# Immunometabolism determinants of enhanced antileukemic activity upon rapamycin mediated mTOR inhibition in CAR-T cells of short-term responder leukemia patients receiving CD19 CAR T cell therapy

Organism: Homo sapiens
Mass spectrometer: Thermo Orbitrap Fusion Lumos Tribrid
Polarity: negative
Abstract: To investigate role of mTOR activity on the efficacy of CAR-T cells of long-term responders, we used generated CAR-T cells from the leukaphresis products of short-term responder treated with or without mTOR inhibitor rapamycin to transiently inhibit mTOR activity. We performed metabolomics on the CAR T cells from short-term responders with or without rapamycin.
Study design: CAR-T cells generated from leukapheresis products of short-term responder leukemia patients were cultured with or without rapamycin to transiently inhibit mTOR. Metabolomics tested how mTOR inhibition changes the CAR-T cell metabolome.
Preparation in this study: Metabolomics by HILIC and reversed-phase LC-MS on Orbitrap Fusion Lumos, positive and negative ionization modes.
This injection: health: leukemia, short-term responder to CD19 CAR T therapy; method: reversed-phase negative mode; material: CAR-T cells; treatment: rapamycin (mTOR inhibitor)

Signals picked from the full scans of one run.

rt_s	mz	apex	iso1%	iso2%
151	275.8797	1.1e5	-	-
151	130.0510	9.3e4	-	-
151	136.9098	8.8e4	-	-
151	205.9358	7.8e4	-	-
151	241.8828	1.2e5	-	-
151	199.8991	8.9e4	-	-
153	233.9309	2.4e5	-	-
153	146.9235	1.1e5	-	-
153	180.8998	1.7e5	-	-
154	236.9290	1.7e5	-	-
157	145.9309	7.4e5	-	-
157	164.9274	9.7e4	-	-
157	284.0255	2.4e5	10	-
157	276.0175	2.1e5	9	30
157	275.0098	1.7e5	-	-
157	321.0155	7.7e4	-	-
158	118.9269	1.2e5	-	-
158	130.0873	7.3e4	-	-
160	321.0495	1.5e5	12	-
162	303.9137	1.1e5	-	-
166	218.0670	1.5e5	-	-
168	161.0456	1.4e5	-	-
172	239.9030	2.8e5	-	-
173	292.1403	9.8e4	16	-
175	145.9309	6.9e5	-	-
176	307.8562	1.3e5	-	-
177	209.9268	9.0e4	-	-
182	146.9387	4.3e5	-	-
182	285.9085	1.8e5	-	-
182	371.9009	1.0e5	-	-
186	267.0734	5.4e5	11	-
189	130.0874	9.5e4	-	-
196	315.8640	1.1e5	-	-
197	118.9269	7.7e4	-	-
200	118.9269	7.5e4	-	-
206	118.9269	7.9e4	-	-
206	231.9318	1.5e5	-	-
222	257.9136	1.2e5	-	-
248	145.9309	5.6e5	-	-
248	117.9287	2.2e5	-	-
260	102.9488	9.1e4	-	-
267	117.9287	2.0e5	-	-
296	248.9188	1.4e5	-	-
296	242.9435	1.0e5	-	-
299	334.9114	7.9e4	-	-
300	258.9157	1.0e5	-	-
307	145.9309	4.6e5	-	-
310	359.9800	7.2e4	-	-
313	363.0205	8.8e4	-	-
314	309.9978	4.4e5	-	-
314	300.9767	1.3e5	-	-
314	279.0553	1.6e5	-	-
314	313.0061	8.7e4	-	-
315	353.1394	4.2e5	18	-
315	421.0536	2.6e5	-	-
315	559.1669	1.9e5	30	9
315	567.2031	1.8e5	29	-
315	586.1282	1.8e5	33	34
315	223.0338	1.7e5	9	-
315	415.1102	1.4e5	17	-
315	356.0031	1.3e5	-	-
315	247.9976	1.3e5	-	-
315	290.9479	1.3e5	11	-
315	181.0701	1.2e5	-	-
315	317.0180	1.2e5	-	-
315	368.9957	1.2e5	-	-
315	399.1324	1.0e5	29	-
315	393.0847	7.9e4	22	-
315	401.1212	7.3e4	20	-
315	308.9848	7.3e4	-	-
315	627.1550	7.2e4	39	-
316	439.0903	6.0e5	22	7
316	476.0798	6.0e5	22	-
316	295.0331	4.0e5	12	-
316	123.9464	2.1e5	-	-
316	715.2311	1.8e5	-	-
316	148.0485	1.7e5	8	-
316	291.0187	1.7e5	15	63
316	266.0076	1.7e5	-	-
316	664.1446	1.6e5	28	-
316	164.0718	1.5e5	-	-
316	355.1155	1.3e5	19	-
316	103.9203	1.3e5	-	-
316	141.9126	1.2e5	-	-
316	421.1273	1.2e5	19	-
316	618.1390	1.1e5	-	-
316	595.1542	9.0e4	-	-
316	369.0373	8.7e4	-	-
316	619.1453	8.6e4	29	-
316	714.2378	8.1e4	-	-
316	506.1612	8.0e4	28	-
316	254.0077	7.9e4	-	-
316	549.1483	7.4e4	-	-
316	311.0053	6.3e5	12	-
316	386.0845	3.7e5	17	-
316	447.1267	2.0e5	20	-
316	301.0501	1.9e5	13	-
316	499.0692	1.8e5	-	-
316	420.0463	1.5e5	-	-
316	507.0774	1.4e5	27	-
316	352.0086	1.1e5	-	-
316	200.9653	8.0e4	-	-
316	251.9920	7.4e4	-	-
317	318.0174	9.0e4	-	-
317	498.0621	1.2e5	-	-
317	423.0519	1.0e5	-	-
319	387.0007	1.0e5	-	-
319	544.0674	8.7e4	-	-
319	292.9450	7.8e4	-	-
321	378.9926	8.3e4	-	-
324	135.9021	8.1e4	-	-
325	265.8509	7.8e4	-	-
325	219.8455	1.0e5	-	-
327	225.8974	3.2e5	-	-
328	227.8945	1.0e5	-	-
329	215.8685	2.9e5	-	-
329	239.9030	2.4e5	-	-
330	217.8656	1.9e5	-	-
330	125.8732	1.0e5	-	-
332	352.8537	1.5e5	-	-
333	205.8398	3.9e5	-	-
333	207.8368	3.6e5	-	-
333	199.8050	1.2e5	-	-
333	195.8111	2.0e5	-	-
333	197.9025	8.0e4	-	-
335	236.9290	1.1e5	-	-
338	145.9309	4.6e5	-	-
338	197.8081	2.6e5	-	-
338	158.9787	2.2e5	-	-
338	209.8338	1.2e5	-	-
339	180.8998	1.3e5	-	-
342	371.9009	8.7e4	-	-
343	307.8562	1.0e5	-	-
347	420.8415	7.2e4	-	-
349	257.9136	1.1e5	-	-
350	192.9289	9.5e4	-	-
351	285.9085	1.6e5	-	-
352	229.8743	9.4e4	-	-
355	303.9137	8.1e4	-	-
365	190.9285	7.0e5	-	-
365	146.9387	4.3e5	-	-
370	315.8640	9.7e4	-	-
377	145.9309	4.3e5	-	-
396	145.9309	4.2e5	2	-
407	158.9787	2.2e5	-	-
408	145.9309	4.2e5	-	-
437	145.9309	4.1e5	-	-
445	395.1153	2.3e5	-	-
447	165.0751	5.5e5	-	-
447	237.0962	2.2e5	-	-
447	328.1314	1.6e5	14	-
468	145.9309	3.9e5	-	-
485	146.9387	4.1e5	-	-
485	145.9309	3.8e5	-	-
489	114.9517	1.6e5	-	-
489	142.9466	1.1e5	-	-
495	172.9373	1.9e5	-	-
496	266.9238	7.1e4	-	-
497	196.9412	2.7e5	-	-
497	199.9363	1.6e5	-	-
499	158.9787	2.2e5	-	-
499	248.9188	2.0e5	-	-
508	188.9077	1.6e5	-	-
509	197.9403	2.4e5	-	-
509	334.9114	1.1e5	-	-
513	154.9467	8.8e4	-	-
517	751.2335	9.0e4	67	-
520	994.3134	1.8e5	88	-
521	247.9625	8.2e4	-	-
523	200.9332	1.9e5	-	-
524	170.9416	3.2e5	-	-
524	171.0276	9.0e4	-	-
530	152.9786	1.2e5	-	-
530	172.8680	7.2e4	-	-
530	154.9743	1.1e5	-	-
532	232.0286	3.4e5	9	-
533	146.9387	4.5e5	-	-
533	170.8710	1.2e5	-	-
533	326.9034	7.4e4	-	-
535	158.9787	2.3e5	-	-
538	286.0909	1.2e5	-	-
539	126.8811	7.4e4	-	-
540	706.1367	3.1e5	29	7
544	242.9435	1.2e5	-	-
544	248.9605	1.1e5	-	-
544	258.9158	1.1e5	-	-
544	145.9309	3.8e5	-	-
544	230.9560	1.9e5	-	-
544	178.9779	1.7e5	-	-
545	206.9727	2.5e5	7	-
545	158.9786	2.4e5	-	-
545	256.9552	1.1e5	-	-
545	146.9612	7.8e4	-	-
545	221.8425	7.3e4	-	-
548	152.1165	8.4e4	-	-
548	162.8392	3.9e5	-	-
548	160.8422	3.8e5	-	-
548	164.8362	1.3e5	-	-
548	173.0456	1.1e5	-	-
549	257.8192	2.0e5	-	-
